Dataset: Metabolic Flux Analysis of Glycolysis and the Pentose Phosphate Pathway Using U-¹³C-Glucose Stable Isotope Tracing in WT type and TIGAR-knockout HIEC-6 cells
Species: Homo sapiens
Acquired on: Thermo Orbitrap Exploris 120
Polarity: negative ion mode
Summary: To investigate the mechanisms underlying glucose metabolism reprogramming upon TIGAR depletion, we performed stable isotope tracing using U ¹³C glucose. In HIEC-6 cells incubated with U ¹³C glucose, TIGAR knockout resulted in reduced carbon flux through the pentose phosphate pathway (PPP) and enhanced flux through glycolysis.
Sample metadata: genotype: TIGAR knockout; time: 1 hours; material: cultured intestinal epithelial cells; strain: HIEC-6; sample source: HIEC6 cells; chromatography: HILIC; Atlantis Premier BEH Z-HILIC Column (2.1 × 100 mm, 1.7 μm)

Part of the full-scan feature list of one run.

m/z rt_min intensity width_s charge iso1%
462.108 4.76 4.6e5 5 - -
933.364 4.76 3.6e5 2 - -
856.328 4.76 2.6e5 2 - -
477.169 4.76 1.9e5 3 - -
617.240 4.76 7.8e5 2 1 24
320.084 4.76 5.8e5 4 1 16
776.278 4.76 4.0e5 2 - -
209.155 4.76 3.7e5 6 - -
729.212 4.76 2.4e5 1 1 39
384.172 4.77 1.8e6 2 1 15
332.040 4.77 1.4e6 5 1 10
314.030 4.77 8.5e5 4 1 13
651.178 4.77 5.7e5 2 1 30
333.038 4.77 5.3e5 4 1 22
242.115 4.77 2.8e5 2 - -
276.055 4.77 2.5e5 4 - -
858.281 4.77 2.2e5 3 - -
620.196 4.77 2.2e5 3 - -
512.105 4.77 1.9e5 2 - -
478.077 4.77 1.8e5 2 - -
317.028 4.77 8.2e5 4 - -
460.155 4.77 6.5e5 3 1 23
114.949 4.77 5.8e5 7 - -
191.984 4.78 6.4e5 5 - -
558.215 4.78 5.1e5 2 1 27
497.044 4.78 2.3e5 4 - -
117.929 4.79 1.3e6 4 - -
201.025 4.79 9.4e5 9 - -
566.093 4.79 2.0e5 3 - -
168.989 4.80 5.3e5 5 - -
143.916 4.80 1.8e5 5 - -
192.911 4.80 8.2e5 2 - -
154.947 4.80 2.0e5 10 - -
305.023 4.82 7.9e5 15 - -
114.934 4.83 7.3e5 2 - -
387.026 4.83 6.7e5 15 - -
118.927 4.83 4.2e5 11 - -
196.903 4.83 3.7e5 31 - -
218.958 4.83 2.8e5 47 - -
551.032 4.83 2.6e5 15 - -
316.979 4.84 2.1e5 15 - -
117.929 4.84 1.6e6 15 - -
236.953 4.84 1.1e6 25 1 4
253.086 4.84 3.4e5 3 1 8
563.986 4.84 1.9e5 15 - -
191.984 4.85 6.5e5 4 - -
633.035 4.85 2.0e5 12 1 25
237.953 4.85 1.9e5 24 - -
142.020 4.86 3.6e5 1 - -
136.892 4.86 8.8e5 7 - -
168.989 4.86 3.9e5 1 - -
114.934 4.87 7.2e5 3 - -
398.982 4.88 2.4e5 15 - -
410.987 4.89 2.3e5 14 - -
136.892 4.90 9.2e5 2 - -
168.989 4.90 3.8e5 1 - -
223.020 4.91 5.7e5 15 1 8
192.911 4.91 8.6e5 9 - -
469.029 4.91 3.4e5 15 - -
190.986 4.91 2.6e5 20 - -
114.934 4.92 7.0e5 3 - -
143.991 4.92 1.9e5 15 - -
191.984 4.92 6.1e5 4 - -
238.969 4.93 2.4e5 37 - -
196.904 4.93 2.3e5 15 - -
481.983 4.94 5.9e5 15 - -
480.985 4.94 3.7e5 15 - -
399.980 4.94 3.6e5 16 1 9
118.927 4.94 3.1e5 2 - -
193.065 4.94 2.5e5 2 - -
203.023 4.94 2.3e5 9 - -
114.934 4.95 6.1e5 2 - -
168.989 4.95 4.0e5 2 - -
135.895 4.96 3.9e5 12 1 9
118.970 4.96 1.9e5 15 - -
381.108 4.97 2.9e5 3 - -
191.984 4.97 6.0e5 2 - -
378.098 4.98 2.2e5 2 - -
120.032 4.98 2.0e5 14 - -
168.989 5.00 4.3e5 3 - -
236.971 5.01 1.5e6 29 - -
114.934 5.02 7.3e5 2 - -
176.895 5.02 6.7e5 4 - -
136.892 5.03 1.3e6 8 - -
135.895 5.03 5.3e5 4 - -
266.909 5.04 2.9e5 4 - -
235.979 5.04 2.2e5 39 - -
140.012 5.04 9.0e5 1 - -
284.920 5.04 3.0e5 3 - -
299.026 5.05 1.5e6 2 1 5
296.052 5.05 1.4e6 3 1 7
152.996 5.05 8.7e5 2 1 4
533.090 5.05 3.6e5 2 1 13
158.046 5.05 3.5e5 2 - -
556.165 5.05 3.1e5 2 1 17
378.055 5.05 2.9e5 3 - -
615.092 5.05 2.9e5 2 1 15
277.953 5.05 2.5e5 2 - -
697.096 5.05 1.9e5 2 1 26
171.006 5.05 1.9e5 2 - -
